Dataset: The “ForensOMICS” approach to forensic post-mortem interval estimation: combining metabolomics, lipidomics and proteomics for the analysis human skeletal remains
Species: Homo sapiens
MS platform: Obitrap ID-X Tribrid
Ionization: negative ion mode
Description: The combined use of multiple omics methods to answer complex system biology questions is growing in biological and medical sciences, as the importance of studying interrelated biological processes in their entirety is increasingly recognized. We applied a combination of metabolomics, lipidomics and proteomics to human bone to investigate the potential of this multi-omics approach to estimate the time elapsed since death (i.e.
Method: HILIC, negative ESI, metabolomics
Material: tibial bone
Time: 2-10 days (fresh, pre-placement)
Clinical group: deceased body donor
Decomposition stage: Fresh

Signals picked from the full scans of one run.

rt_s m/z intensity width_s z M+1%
226 991.703 5.0e4 21 1 65
226 539.357 4.0e4 14 - -
227 818.551 1.1e5 10 - -
227 693.492 1.8e5 17 - -
227 847.627 1.7e5 19 1 57
227 851.621 1.1e5 52 - -
227 494.373 7.1e4 9 - -
227 1016.721 4.3e4 11 - -
227 728.537 4.0e4 15 - -
227 802.588 4.0e4 21 1 37
228 999.730 1.4e5 8 - -
228 1013.705 4.9e4 18 - -
229 666.464 4.3e4 19 - -
229 807.468 5.3e4 10 - -
230 451.341 1.5e5 6 1 28
230 505.330 1.2e5 5 1 35
230 1000.734 9.0e4 8 - -
230 694.495 8.1e4 17 - -
230 1015.717 5.0e4 16 - -
230 459.325 4.3e4 6 - -
230 753.548 8.2e4 13 1 58
231 455.248 8.8e4 176 - -
231 738.558 6.5e4 20 - -
231 454.388 4.1e4 6 - -
231 1011.690 4.0e4 27 - -
231 423.325 3.6e4 4 - -
231 1025.745 1.6e5 10 1 58
231 997.713 6.8e4 15 1 57
231 801.585 6.4e4 23 - -
231 731.329 4.8e4 32 - -
231 774.557 4.5e4 21 - -
231 868.620 4.1e4 21 - -
231 965.687 4.0e4 24 - -
231 1042.740 3.6e4 10 1 54
232 1024.734 4.0e4 11 - -
233 708.467 7.7e4 11 - -
234 823.624 9.7e4 12 - -
234 709.524 7.2e4 14 - -
234 973.694 3.7e4 16 - -
234 783.468 3.6e4 13 - -
234 442.239 9.7e4 6 1 21
234 805.453 7.1e4 8 1 46
234 1039.723 3.8e4 18 - -
234 366.086 3.5e4 12 - -
235 452.268 1.3e5 6 1 27
235 841.600 5.9e4 15 1 64
235 858.598 4.1e4 11 - -
235 692.480 4.1e4 19 - -
235 566.245 1.4e5 6 1 32
235 1023.729 6.5e4 18 - -
235 1014.709 3.7e4 14 - -
236 849.641 8.3e4 7 1 50
236 867.616 6.8e4 20 - -
236 571.434 6.6e4 6 1 46
236 573.414 5.5e4 8 1 50
236 710.526 4.1e4 10 - -
236 727.387 3.8e4 38 - -
236 1040.726 3.8e4 14 - -
238 809.484 4.6e4 8 1 72
238 865.599 4.2e4 28 - -
239 816.537 8.8e4 8 1 54
239 383.351 6.2e4 19 1 28
239 797.610 5.2e4 9 1 55
239 883.610 4.6e4 19 - -
239 947.679 3.7e4 36 - -
239 735.539 9.4e4 17 - -
239 768.568 7.6e4 15 - -
239 839.584 3.9e4 20 - -
240 861.642 1.3e5 11 - -
240 615.444 3.7e4 17 - -
242 767.565 1.4e5 15 - -
242 423.310 1.3e5 6 1 29
242 737.554 1.2e5 21 - -
242 691.476 8.9e4 18 - -
242 862.646 6.9e4 11 - -
242 736.542 4.1e4 24 - -
242 1167.695 5.4e4 7 1 65
244 517.298 5.8e4 79 - -
244 495.302 5.0e4 6 1 39
244 824.630 4.7e4 10 - -
244 884.611 4.1e4 21 - -
244 672.511 3.8e4 12 - -
244 697.522 1.0e5 19 - -
245 671.506 6.4e4 42 - -
245 542.513 5.0e4 7 1 43
245 794.506 4.4e4 5 1 50
245 823.464 4.2e4 12 - -
246 979.704 7.0e4 17 - -
246 698.526 5.0e4 16 1 34
246 683.470 4.0e4 13 - -
247 726.478 5.8e4 16 - -
248 709.487 8.1e4 13 - -
248 980.708 4.3e4 14 - -
250 505.330 1.7e5 17 1 39
250 723.539 1.5e5 13 1 44
250 715.534 1.3e5 10 1 48
250 1007.734 3.9e4 14 - -
252 691.501 1.1e5 6 1 35
252 797.610 5.2e4 9 - -
253 820.184 1.9e5 6 1 72
